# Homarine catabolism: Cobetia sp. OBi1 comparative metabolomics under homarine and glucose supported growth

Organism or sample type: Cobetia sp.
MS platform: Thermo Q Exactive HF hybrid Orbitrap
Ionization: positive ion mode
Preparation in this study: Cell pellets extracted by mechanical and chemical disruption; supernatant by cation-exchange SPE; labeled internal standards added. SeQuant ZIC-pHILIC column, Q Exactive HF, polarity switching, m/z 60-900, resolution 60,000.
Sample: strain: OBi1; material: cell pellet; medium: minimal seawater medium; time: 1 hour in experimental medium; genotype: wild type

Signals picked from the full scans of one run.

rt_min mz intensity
11.53 245.114 3.9e5
11.55 376.143 2.9e5
11.55 393.120 2.3e5
11.56 377.146 2.2e6
11.56 372.191 7.2e5
11.56 111.069 2.3e5
11.56 367.135 1.1e5
11.56 371.188 9.4e4
11.58 296.046 2.9e5
11.59 265.140 1.5e5
11.59 184.061 1.2e5
11.61 220.082 9.5e5
11.61 242.064 4.7e5
11.61 202.071 3.1e5
11.61 144.066 1.1e5
11.63 162.076 3.0e5
11.64 488.202 1.4e5
11.68 134.045 4.2e6
11.68 88.040 4.2e5
11.68 247.093 2.3e5
11.68 74.024 1.6e5
11.68 269.075 1.4e5
11.69 212.023 8.9e4
11.71 176.103 6.0e6
11.71 143.082 4.8e6
11.71 147.100 5.3e5
11.71 113.071 5.0e5
11.71 164.127 1.4e5
11.71 116.071 1.3e5
11.71 130.159 1.1e5
11.72 178.009 2.6e5
11.72 214.059 1.1e5
11.72 115.087 9.0e4
11.77 198.085 1.1e6
11.77 241.032 4.2e5
11.77 111.069 1.9e5
11.77 263.014 1.3e5
11.79 204.087 9.7e4
11.84 148.106 6.6e6
11.84 165.133 2.0e6
11.84 270.101 8.0e5
11.84 149.109 7.0e5
11.84 292.083 2.4e5
11.84 335.065 1.2e5
11.94 298.102 3.4e5
11.96 276.120 1.5e6
11.96 98.985 2.0e5
11.96 205.082 1.9e5
11.98 173.021 2.3e5
11.98 195.003 1.3e5
11.98 140.011 1.0e5
11.98 272.981 9.5e4
12.03 275.135 3.3e5
12.05 247.129 5.8e5
12.06 399.145 2.4e5
12.08 145.061 1.0e5
12.09 291.069 2.6e5
12.09 136.062 1.1e5
12.11 143.082 6.0e7
12.11 159.077 4.3e6
12.11 97.077 1.0e6
12.11 147.077 7.7e5
12.11 367.095 7.5e5
12.11 141.074 5.5e5
12.11 144.079 4.1e5
12.11 181.012 3.3e5
12.11 161.092 3.0e5
12.11 73.077 2.8e5
12.11 98.072 2.4e5
12.11 124.100 2.3e5
12.11 201.135 2.1e5
12.11 318.060 1.9e5
12.11 112.087 1.4e5
12.13 173.031 3.3e5
12.16 325.044 4.2e5
12.16 347.026 1.1e5
12.18 233.114 7.6e5
12.18 180.087 1.1e5
12.20 625.117 1.2e5
12.21 143.082 4.2e6
12.21 608.090 2.1e5
12.21 190.993 1.2e5
12.23 296.030 2.6e5
12.23 235.093 1.2e5
12.37 143.082 1.2e7
12.37 159.077 1.2e6
12.37 141.074 1.1e5
12.39 377.146 7.1e5
12.39 372.191 1.8e5
12.39 376.143 1.0e5
12.42 239.043 1.2e5
12.44 370.067 1.2e5
12.56 433.023 1.3e5
12.59 324.060 1.7e5
12.59 428.038 1.2e5
12.75 109.029 2.1e5
12.75 283.019 1.7e5
12.77 143.082 4.1e6
12.82 391.183 2.3e5
12.86 484.118 6.8e5
12.86 506.100 2.2e5
12.91 248.125 1.4e5
12.93 112.062 1.2e5
12.95 219.006 1.1e5
12.95 313.030 9.0e4
12.97 273.037 9.0e4
13.02 291.119 2.9e5
13.04 128.954 2.0e5
13.09 584.090 2.8e5
13.11 589.046 9.1e4
13.13 291.130 1.1e5
13.14 427.096 2.1e5
13.21 246.182 6.8e5
13.21 199.033 2.2e5
13.30 123.041 2.1e5
13.32 139.018 1.9e5
13.32 369.051 1.3e5
13.39 283.019 1.7e5
13.39 278.064 1.5e5
13.39 225.016 1.2e5
13.41 127.039 1.1e5
13.46 277.103 5.7e6
13.46 299.085 7.8e5
13.46 321.067 1.2e5
13.53 119.082 9.6e4
13.62 191.103 1.4e6
13.62 213.085 3.1e5
13.62 128.071 1.5e5
13.71 142.939 1.7e5
13.76 215.081 8.9e4
13.83 143.082 4.9e6
13.84 460.983 1.2e5
13.86 133.028 1.1e7
13.86 248.022 8.9e6
13.86 363.016 3.0e6
13.86 593.004 2.8e6
13.86 478.010 2.2e6
13.86 707.998 1.8e6
13.86 822.992 5.1e5
13.86 365.011 3.9e5
13.86 252.977 2.0e5
13.86 575.977 1.7e5
13.86 249.020 1.6e5
13.87 230.995 1.1e6
13.87 232.991 1.0e5
13.87 364.014 9.5e4
13.87 345.989 9.2e4
13.89 60.045 4.8e5
13.89 60.065 4.3e5
13.89 60.058 1.3e5
13.92 137.983 1.8e5
13.95 144.085 2.8e5
13.95 159.077 2.7e5
14.06 143.082 3.0e6
14.07 265.004 9.4e4
14.13 112.062 1.3e5
14.22 248.077 4.1e5
14.27 367.095 8.6e5
14.32 143.082 7.9e6
14.32 159.077 6.6e5
14.32 141.074 1.0e5
14.34 296.046 2.7e5
14.41 164.921 9.0e4
14.48 143.082 2.9e6
14.48 159.077 2.5e5
14.57 143.082 5.2e6
14.57 159.077 4.1e5
14.72 143.082 5.0e6
14.72 159.077 3.8e5
14.94 159.077 1.0e6
14.94 148.061 5.0e5
14.94 130.050 2.2e5
14.94 147.077 1.7e5
14.96 143.082 1.2e7
14.96 60.065 3.5e5
14.96 141.074 1.3e5
14.96 60.058 9.5e4
14.98 104.071 4.6e5
14.98 84.045 9.6e4
15.15 143.082 9.6e6
15.15 159.077 8.2e5
15.15 141.074 9.2e4
15.44 143.082 5.1e6
15.44 159.077 3.8e5
15.46 598.069 1.6e5
15.47 232.166 5.8e5
15.72 204.135 1.2e6
15.72 226.117 2.3e5
15.72 186.124 1.0e5
16.02 133.097 1.4e5
16.06 116.071 1.1e5
16.07 269.126 1.1e5
16.38 112.062 1.4e5
16.39 75.100 1.1e5
16.46 143.082 2.5e6
16.46 159.077 2.0e5
16.62 143.082 6.1e5
16.84 101.071 1.2e5
16.88 268.163 1.3e5
16.94 246.182 6.6e6
